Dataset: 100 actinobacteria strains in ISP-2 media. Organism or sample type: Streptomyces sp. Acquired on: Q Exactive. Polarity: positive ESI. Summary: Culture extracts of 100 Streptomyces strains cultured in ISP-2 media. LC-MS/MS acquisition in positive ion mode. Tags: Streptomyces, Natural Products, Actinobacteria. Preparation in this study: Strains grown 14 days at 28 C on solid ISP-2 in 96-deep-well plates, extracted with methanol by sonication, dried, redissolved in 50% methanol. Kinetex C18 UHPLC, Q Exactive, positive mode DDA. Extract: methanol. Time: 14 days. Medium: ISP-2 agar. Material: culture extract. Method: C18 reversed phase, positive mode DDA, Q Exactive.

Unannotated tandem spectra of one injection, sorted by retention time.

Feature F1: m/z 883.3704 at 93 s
| m/z | rel. int. |
|---|---|
| 120.0807 | 13 |
| 166.0862 | 55 |
| 278.1023 | 4 |
| 295.1287 | 100 |
| 296.1323 | 6 |

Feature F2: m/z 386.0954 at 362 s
| m/z | rel. int. |
|---|---|
| 105.0698 | 10 |
| 368.0851 | 100 |
| 369.0883 | 13 |
| 386.0956 | 69 |

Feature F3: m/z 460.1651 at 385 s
| m/z | rel. int. |
|---|---|
| 343.1075 | 21 |
| 344.1107 | 2 |
| 460.1653 | 100 |

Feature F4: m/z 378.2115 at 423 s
| m/z | rel. int. |
|---|---|
| 101.0596 | 18 |
| 109.0647 | 9 |
| 109.1013 | 5 |
| 111.0803 | 17 |
| 113.0596 | 24 |
| 115.0752 | 16 |
| 123.0804 | 19 |
| 125.0594 | 6 |
| 127.0752 | 5 |
| 131.0702 | 7 |
| 137.0959 | 6 |
| 141.0908 | 14 |
| 142.0987 | 9 |
| 309.0325 | 100 |
| 310.0356 | 17 |
| 313.9042 | 5 |
| 313.9227 | 5 |
| 313.9413 | 6 |
| 313.9628 | 6 |
| 337.0637 | 45 |
| 338.0672 | 7 |
| 378.2117 | 7 |

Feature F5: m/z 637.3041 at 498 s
| m/z | rel. int. |
|---|---|
| 265.0080 | 5 |
| 283.0186 | 11 |
| 337.0233 | 7 |
| 355.3203 | 6 |
| 393.0859 | 10 |
| 457.2684 | 14 |
| 469.1171 | 8 |
| 525.1796 | 60 |
| 526.1829 | 8 |
| 581.2424 | 100 |
| 582.2456 | 17 |
| 637.3038 | 4 |

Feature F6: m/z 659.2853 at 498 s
| m/z | rel. int. |
|---|---|
| 123.0413 | 6 |
| 209.0781 | 6 |
| 286.9901 | 32 |
| 355.3201 | 13 |
| 479.2505 | 100 |
| 480.2549 | 10 |
| 659.2814 | 30 |

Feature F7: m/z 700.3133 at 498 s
| m/z | rel. int. |
|---|---|
| 164.0082 | 6 |
| 537.4875 | 4 |
| 559.4696 | 5 |
| 659.2868 | 100 |
| 660.2902 | 23 |
| 700.3134 | 18 |

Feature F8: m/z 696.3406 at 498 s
| m/z | rel. int. |
|---|---|
| 525.1797 | 29 |
| 526.1830 | 4 |
| 581.2424 | 100 |
| 582.2457 | 21 |
| 637.3051 | 29 |
| 638.3087 | 6 |

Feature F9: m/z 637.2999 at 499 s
| m/z | rel. int. |
|---|---|
| 176.9922 | 7 |
| 203.0524 | 10 |
| 265.0081 | 24 |
| 283.0187 | 70 |
| 337.0231 | 7 |
| 355.3203 | 37 |
| 393.0857 | 8 |
| 395.3130 | 6 |
| 457.2685 | 87 |
| 458.2722 | 11 |
| 469.1178 | 8 |
| 475.2792 | 11 |
| 525.1797 | 59 |
| 526.1829 | 9 |
| 581.2424 | 100 |
| 582.2462 | 16 |
| 619.3217 | 8 |

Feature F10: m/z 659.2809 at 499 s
| m/z | rel. int. |
|---|---|
| 123.0415 | 11 |
| 123.0802 | 6 |
| 137.0571 | 5 |
| 286.9899 | 36 |
| 355.3199 | 10 |
| 479.2505 | 100 |
| 480.2543 | 13 |

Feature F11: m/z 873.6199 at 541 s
| m/z | rel. int. |
|---|---|
| 441.2972 | 86 |
| 442.3008 | 13 |
| 455.3128 | 100 |
| 456.3160 | 12 |
| 496.3385 | 4 |

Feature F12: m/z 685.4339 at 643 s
| m/z | rel. int. |
|---|---|
| 103.0129 | 4 |
| 120.9659 | 10 |
| 123.0417 | 17 |
| 125.0034 | 4 |
| 133.9154 | 3 |
| 137.0573 | 9 |
| 164.0081 | 22 |
| 186.1498 | 3 |
| 191.0284 | 3 |
| 193.9258 | 4 |
| 197.0783 | 6 |
| 200.1253 | 3 |
| 200.9442 | 4 |
| 209.0781 | 6 |
| 231.1140 | 4 |
| 338.7027 | 4 |
| 453.7940 | 3 |
| 523.4714 | 11 |
| 532.4843 | 4 |
| 545.4531 | 13 |
| 685.4351 | 100 |

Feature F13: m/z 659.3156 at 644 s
| m/z | rel. int. |
|---|---|
| 286.9901 | 41 |
| 479.2506 | 100 |
| 480.2539 | 14 |
| 659.3139 | 11 |

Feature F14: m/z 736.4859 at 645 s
| m/z | rel. int. |
|---|---|
| 158.9638 | 1 |
| 167.9795 | 10 |
| 185.9900 | 5 |
| 226.9513 | 4 |
| 287.1954 | 1 |
| 315.2266 | 2 |
| 401.2058 | 7 |
| 415.2210 | 1 |
| 423.1879 | 1 |
| 429.2370 | 3 |
| 444.2477 | 1 |
| 466.2301 | 8 |
| 480.2461 | 1 |
| 494.2614 | 3 |
| 581.5136 | 2 |
| 594.5078 | 1 |
| 594.5573 | 2 |
| 595.4702 | 1 |
| 595.5275 | 3 |
| 693.4440 | 4 |
| 694.4485 | 1 |
| 736.4856 | 100 |

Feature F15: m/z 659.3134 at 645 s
| m/z | rel. int. |
|---|---|
| 286.9901 | 40 |
| 479.2507 | 100 |
| 480.2539 | 14 |
| 659.3139 | 12 |

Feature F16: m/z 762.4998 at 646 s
| m/z | rel. int. |
|---|---|
| 123.0415 | 1 |
| 152.0057 | 1 |
| 158.9642 | 2 |
| 167.9795 | 10 |
| 185.9901 | 4 |
| 226.9513 | 6 |
| 240.9667 | 1 |
| 327.2267 | 2 |
| 362.9259 | 1 |
| 413.2058 | 1 |
| 415.2215 | 4 |
| 427.2211 | 1 |
| 429.2377 | 2 |
| 441.2375 | 2 |
| 480.2458 | 6 |
| 492.2454 | 1 |
| 494.2622 | 3 |
| 506.2607 | 3 |
| 607.5281 | 1 |
| 719.4611 | 3 |
| 720.4625 | 1 |
| 762.5011 | 100 |

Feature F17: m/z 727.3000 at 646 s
| m/z | rel. int. |
|---|---|
| 120.9661 | 24 |
| 164.0082 | 50 |
| 286.9900 | 32 |
| 308.9722 | 6 |
| 479.2506 | 100 |
| 480.2538 | 15 |
| 563.5032 | 19 |
| 564.5065 | 11 |
| 585.4851 | 32 |
| 586.4884 | 19 |
| 659.3138 | 39 |
| 660.3178 | 6 |
| 683.4603 | 4 |
| 684.4670 | 4 |
| 685.4352 | 94 |
| 686.4388 | 77 |
| 687.4415 | 4 |
